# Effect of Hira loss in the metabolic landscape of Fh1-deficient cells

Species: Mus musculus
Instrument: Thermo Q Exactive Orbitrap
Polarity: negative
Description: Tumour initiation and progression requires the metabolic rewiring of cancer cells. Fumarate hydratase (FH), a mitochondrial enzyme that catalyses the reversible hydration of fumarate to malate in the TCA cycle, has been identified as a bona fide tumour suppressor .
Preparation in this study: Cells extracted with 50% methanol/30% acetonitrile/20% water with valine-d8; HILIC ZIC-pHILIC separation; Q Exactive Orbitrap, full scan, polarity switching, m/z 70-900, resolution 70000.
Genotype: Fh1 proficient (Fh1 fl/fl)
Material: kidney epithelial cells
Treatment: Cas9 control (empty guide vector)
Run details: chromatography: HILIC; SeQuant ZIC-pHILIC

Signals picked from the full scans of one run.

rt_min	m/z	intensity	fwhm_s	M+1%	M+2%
11.74	219.063	1.5e6	5	-	-
11.74	194.906	1.5e6	7	-	-
11.74	191.020	1.3e6	15	-	-
11.76	170.997	3.4e6	14	4	4
11.76	139.007	3.1e6	10	3	5
11.76	259.023	1.6e6	5	-	-
11.78	96.960	1.5e6	3	-	-
11.80	101.061	1.9e6	19	-	-
11.82	157.124	1.8e6	35	-	-
11.84	78.959	1.3e7	5	-	-
11.84	96.961	1.2e6	15	-	-
11.88	174.947	5.2e6	21	-	-
11.88	254.914	4.5e6	8	-	-
11.88	512.824	3.7e6	28	-	-
11.88	426.023	3.3e6	20	11	3
11.88	334.880	2.6e6	9	5	4
11.88	308.058	2.1e6	21	8	-
11.88	236.903	1.2e6	8	-	-
11.90	96.970	1.2e8	10	0	1
11.90	194.947	8.3e7	17	0	2
11.90	176.936	4.8e7	17	0	1
11.90	292.924	1.8e7	23	-	-
11.90	414.847	3.5e6	20	-	-
11.90	390.901	2.1e6	29	-	-
11.92	78.959	1.4e7	6	-	-
11.99	275.022	4.4e6	8	11	-
12.01	133.014	2.2e8	10	4	1
12.01	115.004	1.9e7	10	4	1
12.01	89.024	2.0e6	31	3	-
12.01	71.014	1.5e6	8	-	-
12.03	96.970	9.5e7	13	-	-
12.03	78.959	1.0e7	8	-	-
12.03	230.992	1.3e6	13	-	-
12.05	259.023	1.9e6	20	9	-
12.07	101.061	1.8e6	5	-	-
12.11	94.981	3.0e6	17	-	-
12.15	78.959	8.4e6	10	-	-
12.15	152.987	1.3e6	3	-	-
12.17	96.970	6.1e7	7	-	-
12.19	139.007	1.5e6	10	-	-
12.24	168.991	1.0e7	9	3	-
12.24	266.968	2.7e6	9	5	4
12.26	78.959	6.0e6	8	-	-
12.34	101.061	1.9e6	16	-	-
12.34	157.124	1.9e6	10	-	-
12.38	565.049	2.0e7	9	18	4
12.38	402.996	2.7e6	9	10	3
12.42	139.007	2.4e6	15	-	-
12.44	78.959	4.2e6	13	-	-
12.44	101.061	1.9e6	6	-	-
12.48	96.960	4.7e6	8	-	-
12.50	175.036	1.9e6	9	5	3
12.52	196.895	5.1e6	59	-	-
12.52	139.007	2.3e6	13	4	-
12.52	170.997	2.2e6	39	-	-
12.55	425.082	1.2e6	9	16	6
12.57	216.982	1.7e6	12	6	6
12.63	259.023	5.5e6	8	7	2
12.63	101.061	2.0e6	17	-	-
12.63	357.000	1.9e6	9	7	2
12.67	157.124	1.8e6	15	-	-
12.69	505.990	1.4e7	19	11	3
12.69	168.981	1.3e6	10	-	-
12.73	184.986	3.4e6	9	3	-
12.77	282.954	1.2e6	10	-	-
12.79	170.997	2.2e6	22	4	-
12.79	157.124	1.8e6	10	-	-
12.81	101.061	1.9e6	10	-	-
12.86	166.055	4.6e6	8	-	-
12.86	139.007	2.0e6	21	-	-
12.88	96.970	2.0e7	8	-	-
12.88	180.982	1.8e6	21	4	-
12.92	157.124	1.8e6	33	-	-
12.98	101.061	1.9e6	7	-	-
13.02	138.971	4.6e6	8	2	5
13.08	166.055	4.6e6	15	-	-
13.08	194.937	4.2e6	30	-	-
13.12	143.108	1.7e6	82	-	-
13.12	89.024	1.6e6	44	-	-
13.14	94.981	3.1e6	62	-	-
13.14	101.061	1.9e6	7	-	-
13.16	194.928	4.8e7	10	0	9
13.16	96.960	2.5e7	14	-	-
13.16	96.970	1.6e7	39	-	-
13.19	166.975	1.6e6	9	4	-
13.19	174.938	1.3e6	21	-	-
13.21	264.943	4.4e6	8	3	4
13.25	166.055	4.5e6	13	-	-
13.25	85.029	1.2e6	9	5	-
13.27	173.009	1.2e7	8	7	1
13.27	129.020	5.4e6	8	5	1
13.27	111.009	1.4e6	8	5	-
13.37	101.061	1.8e6	5	-	-
13.37	78.959	1.5e6	16	-	-
13.39	166.055	4.4e6	5	-	-
13.41	139.007	1.7e6	5	-	-
13.47	101.061	1.9e6	12	-	-
13.47	157.124	1.7e6	9	-	-
13.49	170.997	2.1e6	15	-	-
13.55	482.962	5.8e6	25	10	4
